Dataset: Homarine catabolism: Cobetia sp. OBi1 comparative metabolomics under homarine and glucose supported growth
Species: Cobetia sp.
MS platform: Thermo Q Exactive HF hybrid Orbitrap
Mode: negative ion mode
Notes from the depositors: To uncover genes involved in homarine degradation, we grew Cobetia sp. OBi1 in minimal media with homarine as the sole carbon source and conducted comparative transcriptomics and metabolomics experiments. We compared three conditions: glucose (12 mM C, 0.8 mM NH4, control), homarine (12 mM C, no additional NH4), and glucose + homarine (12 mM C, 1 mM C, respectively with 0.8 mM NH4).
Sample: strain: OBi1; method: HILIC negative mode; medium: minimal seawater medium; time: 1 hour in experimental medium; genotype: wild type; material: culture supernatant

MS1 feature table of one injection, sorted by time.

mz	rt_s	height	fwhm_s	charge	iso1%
142.040	1084	1.6e5	17	-	-
119.061	1084	1.4e5	10	-	-
61.009	1084	1.3e5	24	-	-
230.105	1084	1.1e5	26	-	-
61.998	1085	2.3e5	33	-	-
136.948	1085	8.9e4	33	-	-
256.891	1085	5.9e4	16	-	-
224.930	1086	9.6e4	76	-	-
241.085	1086	7.8e4	11	-	-
182.047	1086	6.1e4	9	-	-
141.000	1087	2.5e5	30	-	-
115.003	1087	6.9e4	25	-	-
165.041	1087	5.9e4	6	-	-
116.928	1088	4.0e5	134	-	-
157.011	1089	1.4e5	10	-	-
258.922	1091	7.9e4	28	-	-
117.928	1091	6.6e4	30	-	-
148.961	1092	8.2e4	35	-	-
215.083	1093	6.3e4	8	-	-
61.115	1095	2.0e5	25	-	-
115.050	1095	6.6e4	27	-	-
90.009	1096	4.1e5	6	-	-
76.987	1096	2.0e5	10	-	-
146.024	1096	9.7e4	16	-	-
63.961	1096	7.1e4	8	-	-
184.967	1096	6.7e4	21	-	-
205.073	1097	1.5e5	14	-	-
211.074	1097	1.1e5	9	-	-
176.082	1097	1.0e5	31	-	-
158.072	1097	9.9e4	11	-	-
143.036	1097	9.1e4	10	-	-
180.078	1097	8.8e4	13	-	-
149.054	1097	8.5e4	23	-	-
155.036	1097	7.4e4	10	-	-
203.057	1097	6.6e4	12	-	-
115.029	1097	6.3e4	9	-	-
237.125	1099	9.0e4	67	-	-
127.014	1099	7.2e4	20	-	-
151.051	1100	9.8e4	44	-	-
107.037	1100	8.2e4	13	-	-
73.016	1100	8.0e4	47	-	-
82.960	1100	7.2e4	55	-	-
164.065	1100	6.6e4	12	-	-
65.997	1101	3.3e5	11	-	-
94.004	1101	1.2e5	13	-	-
204.913	1101	7.9e4	46	-	-
124.040	1101	7.7e4	46	-	-
290.903	1101	7.1e4	33	-	-
284.268	1101	6.9e4	25	-	-
146.055	1102	1.2e5	30	-	-
162.030	1102	8.5e4	10	-	-
227.155	1102	8.1e4	20	-	-
112.985	1102	7.5e4	27	-	-
230.105	1103	9.6e4	22	-	-
132.019	1103	7.6e4	24	-	-
137.054	1103	6.5e4	9	-	-
66.009	1104	5.1e5	18	-	-
147.067	1104	3.1e5	18	-	-
120.019	1104	1.5e5	11	-	-
188.057	1104	1.4e5	18	-	-
242.105	1104	1.0e5	10	-	-
255.100	1104	1.0e5	34	-	-
325.185	1104	9.5e4	30	-	-
220.084	1104	7.6e4	8	-	-
206.163	1104	7.4e4	33	-	-
218.105	1104	6.0e4	4	-	-
162.078	1105	1.0e5	23	-	-
243.100	1105	9.7e4	15	-	-
186.933	1105	9.7e4	116	-	-
230.068	1105	7.0e4	9	-	-
79.029	1105	6.7e4	18	-	-
147.056	1105	6.4e4	21	-	-
117.019	1106	1.1e5	6	-	-
61.009	1106	1.1e5	19	-	-
138.941	1107	6.7e4	12	-	-
109.941	1108	2.0e5	146	-	-
141.030	1108	9.4e4	47	-	-
241.085	1108	8.7e4	13	-	-
232.084	1108	8.0e4	29	-	-
116.034	1108	7.4e4	19	-	-
167.057	1108	5.9e4	15	-	-
240.089	1108	6.6e4	19	-	-
61.027	1109	1.0e5	8	-	-
392.864	1109	6.6e4	9	-	-
198.023	1109	5.9e4	11	-	-
204.089	1110	1.2e5	34	-	-
154.062	1110	1.1e5	15	-	-
147.030	1110	1.1e5	23	-	-
176.057	1110	9.2e4	23	-	-
165.041	1110	9.1e4	22	-	-
168.041	1110	7.4e4	15	-	-
141.066	1110	7.3e4	13	-	-
159.030	1110	6.4e4	10	-	-
314.887	1111	6.9e4	12	-	-
117.928	1111	6.9e4	9	-	-
154.959	1112	1.0e5	4	-	-
406.903	1112	1.0e5	80	-	-
99.008	1112	7.5e4	42	-	-
280.905	1113	6.0e4	9	-	-
293.176	1114	6.4e4	15	-	-
243.100	1115	1.2e5	11	-	-
176.046	1115	8.9e4	20	-	-
199.062	1115	8.2e4	27	-	-
158.035	1115	6.8e4	10	-	-
172.051	1116	6.6e4	6	-	-
229.073	1117	7.0e4	13	-	-
168.077	1117	7.0e4	11	-	-
148.062	1117	6.3e4	9	-	-
244.906	1118	9.3e4	38	-	-
235.122	1118	7.0e4	38	-	-
103.039	1118	6.0e4	18	-	-
143.071	1119	5.9e4	12	-	-
139.937	1120	1.4e5	30	-	-
185.010	1120	7.7e4	14	-	-
142.040	1122	9.7e4	19	-	-
117.045	1122	7.7e4	10	-	-
135.019	1122	7.4e4	29	-	-
230.105	1122	7.3e4	7	-	-
211.074	1122	6.9e4	9	-	-
188.094	1122	6.9e4	11	-	-
115.050	1123	8.7e4	12	-	-
154.062	1123	8.1e4	12	-	-
177.041	1123	7.8e4	34	-	-
79.029	1123	6.8e4	10	-	-
258.922	1123	6.0e4	11	-	-
66.009	1124	4.6e5	7	-	-
108.019	1124	3.2e5	12	-	-
69.008	1124	2.3e5	7	-	-
76.987	1124	2.1e5	6	-	-
216.089	1124	2.1e5	19	-	-
76.003	1124	1.7e5	8	-	-
96.008	1124	1.6e5	10	-	-
174.078	1124	1.1e5	30	-	-
84.027	1124	1.0e5	35	-	-
137.046	1124	9.6e4	18	-	-
153.030	1124	8.1e4	8	-	-
78.972	1124	6.4e4	10	-	-
93.045	1124	6.1e4	14	-	-
117.020	1124	5.9e4	6	-	-
95.060	1125	6.2e4	12	-	-
61.115	1128	1.9e5	13	-	-
284.268	1128	7.9e4	12	-	-
96.969	1129	1.2e5	124	-	-
159.030	1129	9.4e4	15	-	-
162.030	1129	9.3e4	21	-	-
61.036	1129	8.0e4	27	-	-
113.023	1129	7.6e4	12	-	-
73.016	1129	6.6e4	15	-	-
94.040	1129	6.4e4	18	-	-
61.005	1129	6.1e4	11	-	-
354.879	1129	6.0e4	10	-	-
111.936	1130	7.8e4	95	-	-
334.897	1132	7.4e4	11	-	-
184.938	1133	2.0e5	150	-	-
325.185	1133	9.4e4	43	-	-
61.009	1133	9.3e4	47	-	-
249.970	1133	6.0e4	14	-	-
256.891	1135	8.7e4	12	-	-
143.035	1135	6.3e4	14	-	-
314.887	1137	6.5e4	8	-	-
61.017	1138	1.0e5	32	-	-
185.010	1138	7.0e4	23	-	-
149.054	1138	6.9e4	5	-	-
143.071	1139	7.3e4	40	-	-
198.023	1139	6.2e4	19	-	-
96.959	1140	3.9e5	172	-	-
290.903	1140	8.6e4	47	-	-
159.011	1140	7.4e4	31	-	-
116.959	1141	6.0e4	13	-	-
204.913	1142	9.3e4	39	-	-
148.961	1143	8.0e4	20	-	-
219.088	1143	6.9e4	9	-	-
284.268	1143	6.3e4	12	-	-
82.960	1144	6.6e4	15	-	-
151.070	1144	6.1e4	9	-	-
61.036	1145	8.1e4	20	-	-
165.078	1146	1.6e5	22	-	-
115.050	1146	9.8e4	22	-	-
115.029	1146	8.7e4	46	-	-
203.057	1146	8.1e4	28	-	-
108.045	1146	7.4e4	19	-	-
229.084	1146	7.2e4	7	-	-
95.060	1146	6.5e4	15	-	-
118.004	1146	6.4e4	23	-	-
137.071	1146	6.3e4	6	-	-
107.024	1147	4.8e5	15	-	-
104.024	1147	2.0e5	7	-	-
157.011	1147	2.0e5	65	-	-
203.094	1147	1.4e5	24	-	-
137.046	1147	1.2e5	24	-	-
126.030	1147	1.1e5	22	-	-
94.040	1147	1.0e5	22	-	-
178.934	1147	8.4e4	24	-	-
226.074	1147	6.7e4	9	-	-
149.035	1147	6.6e4	8	-	-
124.045	1147	6.5e4	18	-	-
112.985	1147	6.2e4	14	-	-
103.039	1147	6.1e4	9	-	-
61.027	1148	9.4e4	123	-	-
102.019	1148	8.4e4	32	-	-
